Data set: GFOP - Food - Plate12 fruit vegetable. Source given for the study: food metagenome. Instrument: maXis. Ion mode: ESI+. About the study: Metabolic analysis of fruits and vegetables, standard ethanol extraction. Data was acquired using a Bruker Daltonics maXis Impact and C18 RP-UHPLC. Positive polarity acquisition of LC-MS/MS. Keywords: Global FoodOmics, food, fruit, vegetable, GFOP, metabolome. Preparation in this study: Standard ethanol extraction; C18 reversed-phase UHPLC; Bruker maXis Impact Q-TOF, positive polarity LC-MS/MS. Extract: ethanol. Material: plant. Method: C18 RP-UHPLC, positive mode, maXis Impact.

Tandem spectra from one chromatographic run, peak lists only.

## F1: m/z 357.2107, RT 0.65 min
70.0674 | 15
84.0458 | 6
86.0983 | 10
110.0733 | 5
129.1011 | 11
130.0490 | 44
140.0660 | 8
147.0757 | 79
156.0779 | 6
183.1113 | 6
185.1635 | 8
227.1010 | 9
244.1292 | 100
245.1322 | 12

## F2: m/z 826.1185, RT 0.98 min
188.0706 | 24
189.0731 | 3
205.0972 | 16
622.0289 | 100
623.0323 | 16

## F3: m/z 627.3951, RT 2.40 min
541.0118 | 4
542.0190 | 5
560.0212 | 6
624.0338 | 100
625.0411 | 11
627.3981 | 16

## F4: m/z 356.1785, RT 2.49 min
89.0388 | 3
113.0729 | 3
117.0343 | 5
129.1031 | 9
135.0426 | 10
136.0741 | 10
145.0304 | 11
156.0784 | 4
163.0391 | 100
164.0437 | 15
165.0542 | 4
177.0522 | 3
193.0483 | 5

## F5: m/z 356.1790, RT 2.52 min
84.0466 | 4
84.0841 | 7
113.0742 | 7
129.1013 | 17
135.0465 | 29
136.0758 | 11
145.0277 | 12
151.0377 | 5
156.0793 | 8
163.0389 | 100
164.0452 | 8
165.0498 | 4
193.0513 | 6
226.1162 | 4

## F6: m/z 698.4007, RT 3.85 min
183.1472 | 14
211.1417 | 15
226.1162 | 33
258.1057 | 13
339.1987 | 16
355.1573 | 50
454.2248 | 29
468.2400 | 47
469.2430 | 12
539.3117 | 14
567.3071 | 37
568.3075 | 15
585.3177 | 32
698.4005 | 100

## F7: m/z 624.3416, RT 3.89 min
136.0758 | 7
393.9704 | 2
455.9884 | 2
475.9941 | 2
477.9908 | 4
540.0068 | 11
558.0176 | 4
622.0296 | 100

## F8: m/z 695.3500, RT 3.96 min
129.1017 | 44
130.0486 | 23
147.0757 | 60
183.1486 | 59
211.1427 | 24
230.0756 | 83
246.1426 | 25
326.1691 | 100
327.1288 | 37
502.2961 | 27
555.2369 | 20
580.8150 | 86
581.3160 | 55
590.3253 | 20

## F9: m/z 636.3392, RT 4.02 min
86.0961 | 26
120.0800 | 21
129.1014 | 100
130.0486 | 36
147.0751 | 64
201.1226 | 33
229.1171 | 20
276.1674 | 23
293.1848 | 26
316.1497 | 20
326.1694 | 41
415.7387 | 24
491.2566 | 22
570.3203 | 34

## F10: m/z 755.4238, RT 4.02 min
198.1222 | 10
226.1168 | 58
355.1585 | 77
356.1614 | 14
426.2312 | 9
454.2263 | 49
455.2287 | 12
525.2628 | 22
568.2939 | 9
585.3198 | 100
586.3223 | 33
624.3300 | 29
625.3326 | 11
755.4233 | 17

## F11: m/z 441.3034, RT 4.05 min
72.0809 | 3
86.0964 | 26
116.0697 | 39
117.0735 | 3
185.1633 | 100
186.1663 | 13
213.1579 | 63
214.1607 | 8
229.1525 | 29
230.1565 | 4
326.2418 | 4

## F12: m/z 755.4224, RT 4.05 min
198.1220 | 11
226.1167 | 59
355.1576 | 82
356.1609 | 15
426.2310 | 8
454.2251 | 54
455.2279 | 11
525.2623 | 21
585.3189 | 100
586.3220 | 36
596.3346 | 9
624.3288 | 29
625.3317 | 11
755.4233 | 14
